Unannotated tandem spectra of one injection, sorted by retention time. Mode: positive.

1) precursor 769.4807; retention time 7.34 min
mz | rel. int.
101.062 | 2
102.064 | 2
133.098 | 1
234.199 | 1
277.218 | 1
766.514 | 1
767.526 | 2
769.481 | 100

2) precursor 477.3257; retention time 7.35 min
mz | rel. int.
102.066 | 2
251.057 | 2
337.160 | 3
358.236 | 3
475.312 | 13
475.816 | 8
477.324 | 100

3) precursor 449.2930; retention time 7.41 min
mz | rel. int.
317.216 | 3
431.316 | 10
449.293 | 100

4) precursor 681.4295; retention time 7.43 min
mz | rel. int.
80.950 | 17
133.087 | 26
213.106 | 17
317.208 | 100
318.216 | 30
679.416 | 21

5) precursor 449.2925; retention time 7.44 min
mz | rel. int.
317.213 | 13
318.212 | 5
337.163 | 4
431.316 | 5
432.325 | 7
449.292 | 100

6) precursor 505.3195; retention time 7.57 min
mz | rel. int.
194.939 | 3
375.172 | 4
503.318 | 4
505.320 | 100

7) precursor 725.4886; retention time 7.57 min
mz | rel. int.
128.953 | 1
133.087 | 2
271.157 | 1
725.489 | 100

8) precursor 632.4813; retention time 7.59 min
mz | rel. int.
89.062 | 72
119.050 | 25
121.066 | 29
133.086 | 100
147.081 | 26
149.097 | 36
175.114 | 30
177.128 | 60
183.098 | 14
199.096 | 13
200.105 | 17
205.161 | 68
206.161 | 15
221.137 | 16
231.176 | 40
233.192 | 49
243.126 | 14
245.234 | 14
259.209 | 13
260.216 | 26
261.222 | 29
262.230 | 14
277.217 | 79
289.256 | 36
321.249 | 13
333.282 | 84
334.285 | 30
615.455 | 53

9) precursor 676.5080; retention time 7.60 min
mz | rel. int.
128.953 | 26
133.087 | 100
149.098 | 18
177.122 | 37
205.161 | 37
231.177 | 48
233.192 | 23
261.224 | 25
265.166 | 25
277.215 | 35
289.255 | 39
290.266 | 19
333.281 | 67
377.306 | 22
538.521 | 15
659.481 | 17
660.475 | 16
676.513 | 34

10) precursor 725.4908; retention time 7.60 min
mz | rel. int.
725.416 | 5
725.490 | 100

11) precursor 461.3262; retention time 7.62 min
mz | rel. int.
83.009 | 2
112.052 | 4
121.069 | 2
127.038 | 3
142.060 | 5
155.071 | 5
171.065 | 6
207.032 | 4
208.030 | 2
223.066 | 10
225.045 | 5
227.041 | 2
281.052 | 11
282.055 | 3
299.066 | 2
357.280 | 3
375.216 | 2
376.214 | 2
404.257 | 3
405.266 | 14
406.262 | 3
459.301 | 2
461.328 | 100

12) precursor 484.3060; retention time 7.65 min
mz | rel. int.
89.061 | 6
119.049 | 5
121.065 | 17
133.087 | 12
319.110 | 18
372.255 | 7
375.178 | 14
465.241 | 18
481.299 | 7
481.368 | 6
482.320 | 34
484.305 | 100

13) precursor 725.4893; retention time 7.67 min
mz | rel. int.
372.252 | 1
725.489 | 100

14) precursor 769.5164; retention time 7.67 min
mz | rel. int.
177.111 | 1
372.254 | 1
766.548 | 1
769.517 | 100

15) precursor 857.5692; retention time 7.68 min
mz | rel. int.
89.062 | 1
853.579 | 1
853.613 | 1
854.608 | 3
855.612 | 1
857.569 | 100

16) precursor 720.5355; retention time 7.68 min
mz | rel. int.
89.061 | 47
121.065 | 18
131.073 | 11
133.087 | 100
147.082 | 21
149.096 | 8
165.092 | 27
177.116 | 67
178.127 | 11
191.109 | 14
203.147 | 22
205.157 | 11
209.118 | 24
221.154 | 48
222.158 | 11
233.191 | 22
265.181 | 13
277.217 | 21
333.283 | 45
334.283 | 11
372.252 | 13
535.319 | 9
591.381 | 60
592.379 | 20
648.448 | 9
703.501 | 36
704.507 | 16
720.534 | 65

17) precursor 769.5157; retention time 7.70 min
mz | rel. int.
133.087 | 1
766.559 | 1
769.517 | 100

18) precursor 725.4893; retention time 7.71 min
mz | rel. int.
133.087 | 1
722.530 | 1
725.490 | 100

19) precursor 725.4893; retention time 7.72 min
mz | rel. int.
722.523 | 1
725.490 | 100

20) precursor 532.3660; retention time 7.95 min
mz | rel. int.
89.062 | 4
109.103 | 4
120.968 | 62
133.089 | 6
142.029 | 6
147.118 | 5
161.138 | 4
164.012 | 100
165.011 | 6
165.095 | 4
233.191 | 6
369.355 | 5
403.246 | 4

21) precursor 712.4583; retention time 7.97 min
mz | rel. int.
87.045 | 1
89.061 | 2
133.088 | 4
166.089 | 1
177.117 | 2
213.098 | 1
221.141 | 1
237.093 | 1
239.111 | 2
525.297 | 1
611.358 | 1
631.324 | 1
645.897 | 1
675.340 | 1
709.434 | 1
709.489 | 1
709.963 | 1
712.456 | 100

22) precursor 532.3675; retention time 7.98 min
mz | rel. int.
119.084 | 6
120.968 | 76
135.119 | 6
161.137 | 8
164.012 | 100
369.357 | 8

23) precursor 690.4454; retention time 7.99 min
mz | rel. int.
87.046 | 1
89.062 | 2
90.066 | 1
133.091 | 3
144.081 | 1
166.093 | 1
177.116 | 2
239.116 | 1
277.222 | 1
335.183 | 1
341.318 | 1
349.187 | 1
550.535 | 2
552.551 | 6
553.557 | 1
554.347 | 1
555.356 | 1
613.358 | 1
655.411 | 1
687.442 | 1
690.444 | 100

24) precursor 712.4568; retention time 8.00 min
mz | rel. int.
89.062 | 1
133.089 | 6
177.118 | 2
481.271 | 2
651.439 | 1
668.931 | 4
669.448 | 2
692.479 | 1
699.419 | 2
709.978 | 1
712.458 | 100

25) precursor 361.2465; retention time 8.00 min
mz | rel. int.
121.104 | 4
319.206 | 16
337.211 | 7
361.246 | 100

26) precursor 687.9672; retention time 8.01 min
mz | rel. int.
89.063 | 100
133.090 | 93
144.081 | 23
177.117 | 50
213.096 | 21
214.101 | 15
239.113 | 30
265.132 | 16
325.221 | 22
347.176 | 17
393.223 | 17
437.237 | 18
481.267 | 15
550.533 | 20
551.537 | 17
552.555 | 35
554.340 | 15
567.344 | 21
631.319 | 22
646.423 | 24
655.408 | 20
679.450 | 15
685.412 | 18
686.397 | 17

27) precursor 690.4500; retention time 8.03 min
mz | rel. int.
89.061 | 2
133.089 | 4
284.301 | 2
308.308 | 2
326.317 | 3
534.540 | 3
550.548 | 2
551.548 | 2
552.554 | 19
553.555 | 8
646.422 | 2
646.925 | 5
647.421 | 2
690.446 | 100

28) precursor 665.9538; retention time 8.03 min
mz | rel. int.
89.062 | 100
133.090 | 92
164.932 | 17
166.095 | 21
177.116 | 36
213.095 | 15
215.095 | 16
243.126 | 16
309.201 | 23
554.349 | 16
624.900 | 22
655.406 | 18

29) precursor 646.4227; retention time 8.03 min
mz | rel. int.
89.062 | 2
133.091 | 3
177.115 | 1
188.109 | 1
213.104 | 1
239.114 | 2
259.125 | 1
361.235 | 1
393.218 | 1
508.527 | 1
509.541 | 1
611.381 | 1
632.338 | 1
643.426 | 1
643.907 | 1
644.025 | 1
646.420 | 100

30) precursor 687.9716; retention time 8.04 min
mz | rel. int.
89.063 | 23
133.090 | 39
396.100 | 22
551.544 | 22
552.557 | 59
646.414 | 100
646.924 | 81
657.393 | 20

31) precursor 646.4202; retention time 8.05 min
mz | rel. int.
89.062 | 4
90.067 | 1
128.960 | 1
133.090 | 3
177.115 | 1
199.101 | 1
239.116 | 1
265.133 | 1
305.173 | 1
481.278 | 1
508.525 | 2
509.521 | 1
525.310 | 1
611.381 | 1
643.405 | 1
643.917 | 1
644.044 | 1
644.431 | 1
646.419 | 100

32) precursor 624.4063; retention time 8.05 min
mz | rel. int.
393.986 | 3
456.004 | 2
476.010 | 2
478.004 | 4
540.024 | 11
558.034 | 3
622.049 | 100
624.405 | 18

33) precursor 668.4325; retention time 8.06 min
mz | rel. int.
131.073 | 2
133.089 | 5
185.991 | 3
221.148 | 2
278.230 | 2
554.358 | 3
555.352 | 3
624.414 | 6
624.915 | 6
625.400 | 2
668.435 | 100

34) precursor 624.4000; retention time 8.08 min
mz | rel. int.
393.980 | 2
415.983 | 2
455.998 | 2
476.006 | 3
478.000 | 5
540.019 | 12
558.030 | 4
622.043 | 100
624.399 | 12

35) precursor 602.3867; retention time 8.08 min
mz | rel. int.
89.061 | 1
133.090 | 6
171.067 | 1
177.117 | 1
213.100 | 1
243.124 | 1
599.375 | 1
599.880 | 1
602.386 | 100

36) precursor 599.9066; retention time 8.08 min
mz | rel. int.
89.061 | 59
128.956 | 25
133.089 | 100
164.012 | 15
177.116 | 21
188.105 | 16
239.108 | 26
243.128 | 16
567.344 | 20

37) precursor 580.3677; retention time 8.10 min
mz | rel. int.
89.061 | 2
120.060 | 1
128.950 | 1
133.087 | 2
144.078 | 1
155.072 | 1
171.063 | 1
214.098 | 1
233.196 | 1
519.261 | 1
580.367 | 100

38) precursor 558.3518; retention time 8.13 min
mz | rel. int.
89.060 | 2
120.970 | 2
124.940 | 2
127.039 | 2
133.088 | 2
185.995 | 1
228.132 | 1
239.107 | 1
250.121 | 1
555.338 | 2
556.364 | 2
558.352 | 100

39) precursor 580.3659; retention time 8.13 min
mz | rel. int.
579.352 | 4
579.431 | 3
580.267 | 3
580.365 | 100
580.754 | 3

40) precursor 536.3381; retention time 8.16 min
mz | rel. int.
120.968 | 7
121.103 | 2
135.118 | 3
142.026 | 4
164.010 | 5
395.224 | 3
395.378 | 4
497.285 | 4
533.831 | 3
536.338 | 100

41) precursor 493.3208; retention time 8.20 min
mz | rel. int.
140.070 | 4
379.171 | 4
491.382 | 4
493.320 | 100

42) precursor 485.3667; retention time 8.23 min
mz | rel. int.
209.119 | 3
265.180 | 2
341.259 | 3
482.375 | 3
483.388 | 24
485.366 | 100

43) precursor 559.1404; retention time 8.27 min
mz | rel. int.
75.044 | 4
207.037 | 8
209.033 | 5
223.064 | 11
224.069 | 7
225.061 | 7
226.046 | 7
227.047 | 5
267.003 | 4
269.002 | 9
269.996 | 3
281.054 | 7
282.057 | 6
283.057 | 15
286.015 | 7
287.014 | 6
299.073 | 5
300.069 | 4
301.066 | 8
301.217 | 17
302.063 | 3
355.075 | 5
356.073 | 8
357.074 | 24
358.074 | 4
557.344 | 5
557.465 | 4
559.137 | 100

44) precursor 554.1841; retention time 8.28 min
mz | rel. int.
73.048 | 14
149.048 | 7
207.035 | 38
208.037 | 7
223.066 | 86
224.068 | 24
225.049 | 27
226.044 | 5
267.002 | 43
268.004 | 15
268.995 | 8
281.056 | 56
282.057 | 18
283.057 | 9
285.015 | 34
286.014 | 11
297.088 | 10
299.069 | 40
300.069 | 14
301.062 | 5
301.221 | 6
355.075 | 100
356.075 | 41
357.074 | 27
358.073 | 6
371.108 | 21
372.106 | 8
373.104 | 7

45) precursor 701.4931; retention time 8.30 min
mz | rel. int.
89.061 | 3
184.077 | 11
216.922 | 3
309.282 | 3
355.268 | 3
400.286 | 5
564.545 | 9
566.551 | 3
701.494 | 100

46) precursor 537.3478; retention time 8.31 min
mz | rel. int.
142.029 | 3
223.065 | 3
225.047 | 3
257.248 | 4
265.258 | 2
267.005 | 3
355.074 | 4
371.109 | 2
434.252 | 4
435.259 | 7
447.226 | 4
462.237 | 2
497.284 | 2
506.240 | 2
507.286 | 16
508.282 | 4
535.278 | 100
537.349 | 64

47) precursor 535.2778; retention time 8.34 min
mz | rel. int.
109.101 | 3
121.067 | 4
133.085 | 7
142.023 | 4
164.010 | 3
165.092 | 5
225.049 | 3
282.284 | 4
283.191 | 5
435.261 | 3
436.257 | 3
447.225 | 5
474.304 | 4
507.285 | 14
508.281 | 4
532.356 | 3
535.279 | 100

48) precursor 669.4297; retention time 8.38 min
mz | rel. int.
133.087 | 2
327.233 | 5
328.230 | 3
667.428 | 5
667.518 | 3
669.430 | 100

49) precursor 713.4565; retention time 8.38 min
mz | rel. int.
692.572 | 6
693.575 | 3
711.434 | 6
711.498 | 4
711.942 | 5
713.459 | 100

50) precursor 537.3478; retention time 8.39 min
mz | rel. int.
142.030 | 8
283.191 | 4
327.238 | 4
355.086 | 3
497.291 | 7
507.286 | 4
535.278 | 17
537.347 | 100

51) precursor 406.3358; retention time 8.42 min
mz | rel. int.
293.143 | 15
321.217 | 32
339.228 | 26
357.242 | 12
360.328 | 100
361.332 | 37
406.339 | 35

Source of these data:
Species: Homo sapiens
Instrument: maXis
Preparation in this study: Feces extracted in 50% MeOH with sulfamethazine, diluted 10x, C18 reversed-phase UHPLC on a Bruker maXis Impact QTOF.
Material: feces
Clinical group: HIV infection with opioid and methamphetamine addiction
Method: C18 RP-UHPLC, Bruker maXis Impact
Extract: 50% methanol
Treatment: with buffer
Dataset: SEED - HNRC MIBI HIV fecal samples 04042019
MassIVE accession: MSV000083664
